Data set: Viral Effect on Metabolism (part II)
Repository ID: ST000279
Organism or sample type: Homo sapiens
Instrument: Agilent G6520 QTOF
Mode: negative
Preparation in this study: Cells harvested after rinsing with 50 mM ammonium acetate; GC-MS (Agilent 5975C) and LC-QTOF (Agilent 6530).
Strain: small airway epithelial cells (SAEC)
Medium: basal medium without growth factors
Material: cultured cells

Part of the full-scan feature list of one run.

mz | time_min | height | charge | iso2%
212.066 | 4.28 | 2.5e3 | - | -
243.067 | 4.28 | 1.8e3 | - | -
439.318 | 4.28 | 1.6e3 | - | -
318.117 | 4.28 | 1.5e3 | - | -
295.227 | 4.30 | 2.8e3 | - | -
844.267 | 4.30 | 2.4e3 | - | -
290.037 | 4.30 | 1.9e3 | 1 | -
427.322 | 4.30 | 1.4e3 | - | -
172.038 | 4.30 | 1.2e3 | - | -
211.065 | 4.31 | 3.1e3 | - | -
598.249 | 4.31 | 2.7e3 | - | -
413.117 | 4.31 | 1.2e3 | - | -
860.242 | 4.33 | 1.6e3 | - | -
285.262 | 4.33 | 1.3e3 | - | -
237.089 | 4.33 | 1.2e3 | - | -
561.165 | 4.35 | 3.6e3 | - | -
613.222 | 4.35 | 3.2e3 | - | -
291.099 | 4.35 | 1.8e3 | - | -
273.103 | 4.35 | 1.2e3 | - | -
197.154 | 4.35 | 1.1e3 | - | -
326.124 | 4.36 | 1.6e3 | - | -
250.019 | 4.36 | 1.5e3 | - | -
824.291 | 4.36 | 1.5e3 | - | -
586.253 | 4.38 | 3.7e3 | 1 | -
427.319 | 4.38 | 2.5e3 | 1 | -
357.149 | 4.38 | 2.4e3 | - | -
220.064 | 4.40 | 1.9e3 | - | -
358.153 | 4.40 | 1.6e3 | - | -
823.290 | 4.41 | 3.6e3 | - | -
373.174 | 4.41 | 3.1e3 | - | -
311.160 | 4.41 | 2.1e3 | - | -
433.323 | 4.41 | 1.6e3 | - | -
272.231 | 4.41 | 1.4e3 | - | -
532.122 | 4.41 | 1.2e3 | - | -
425.302 | 4.43 | 1.4e3 | - | -
262.072 | 4.43 | 1.4e3 | - | -
365.264 | 4.43 | 1.4e3 | - | -
313.237 | 4.43 | 1.3e3 | - | -
838.259 | 4.45 | 3.9e3 | 1 | -
494.156 | 4.45 | 1.5e3 | - | -
469.161 | 4.46 | 1.1e3 | - | -
293.177 | 4.48 | 1.7e3 | - | -
318.117 | 4.50 | 1.7e3 | - | -
132.998 | 4.50 | 1.5e3 | - | -
279.192 | 4.50 | 1.5e3 | - | -
461.041 | 4.50 | 1.4e3 | - | -
235.181 | 4.51 | 2.9e3 | - | -
194.056 | 4.53 | 1.4e3 | - | -
706.993 | 4.53 | 1.1e3 | - | -
836.270 | 4.55 | 1.6e3 | 1 | -
214.048 | 4.55 | 1.2e3 | - | -
268.155 | 4.55 | 1.1e3 | - | -
230.122 | 4.58 | 1.8e3 | - | -
318.110 | 4.58 | 1.2e3 | - | -
116.960 | 4.58 | 1.1e3 | - | -
313.234 | 4.58 | 1.1e3 | - | -
365.104 | 4.60 | 2.0e3 | - | -
125.013 | 4.60 | 1.4e3 | - | -
174.058 | 4.60 | 1.3e3 | - | -
499.146 | 4.61 | 1.6e3 | - | -
263.049 | 4.61 | 1.1e3 | - | -
217.019 | 4.61 | 1.1e3 | - | -
1069.304 | 4.65 | 2.2e3 | 1 | 25
1085.277 | 4.66 | 1.9e3 | - | -
540.176 | 4.66 | 1.2e3 | - | -
722.183 | 4.68 | 2.7e3 | 1 | -
453.091 | 4.68 | 1.9e3 | - | -
1155.725 | 4.68 | 1.4e3 | - | -
283.088 | 4.68 | 1.3e3 | - | -
125.009 | 4.68 | 1.3e3 | - | -
595.237 | 4.68 | 1.1e3 | - | -
527.140 | 4.68 | 1.1e3 | - | -
691.210 | 4.70 | 2.7e3 | - | -
147.045 | 4.70 | 2.2e3 | - | -
172.142 | 4.70 | 2.1e3 | - | -
478.153 | 4.70 | 2.0e3 | - | -
625.205 | 4.70 | 1.4e3 | - | -
376.144 | 4.70 | 1.4e3 | - | -
387.116 | 4.70 | 1.1e3 | - | -
150.042 | 4.71 | 3.9e3 | - | -
820.271 | 4.71 | 1.6e3 | - | -
742.186 | 4.71 | 1.5e3 | - | -
216.106 | 4.71 | 1.5e3 | - | -
579.206 | 4.71 | 1.2e3 | - | -
345.109 | 4.71 | 1.1e3 | - | -
507.188 | 4.73 | 2.5e3 | - | -
757.156 | 4.73 | 1.9e3 | 1 | 58
234.044 | 4.73 | 1.4e3 | - | -
744.176 | 4.73 | 1.2e3 | - | -
165.074 | 4.75 | 3.6e3 | - | -
686.232 | 4.75 | 3.3e3 | - | -
1063.296 | 4.75 | 1.7e3 | - | -
383.065 | 4.75 | 1.5e3 | - | -
558.221 | 4.75 | 1.4e3 | - | -
870.282 | 4.75 | 1.1e3 | 1 | -
499.140 | 4.76 | 1.5e3 | 1 | -
269.242 | 4.76 | 1.3e3 | - | -
707.212 | 4.78 | 2.7e3 | - | -
130.081 | 4.78 | 2.0e3 | - | -
483.133 | 4.78 | 1.5e3 | - | -
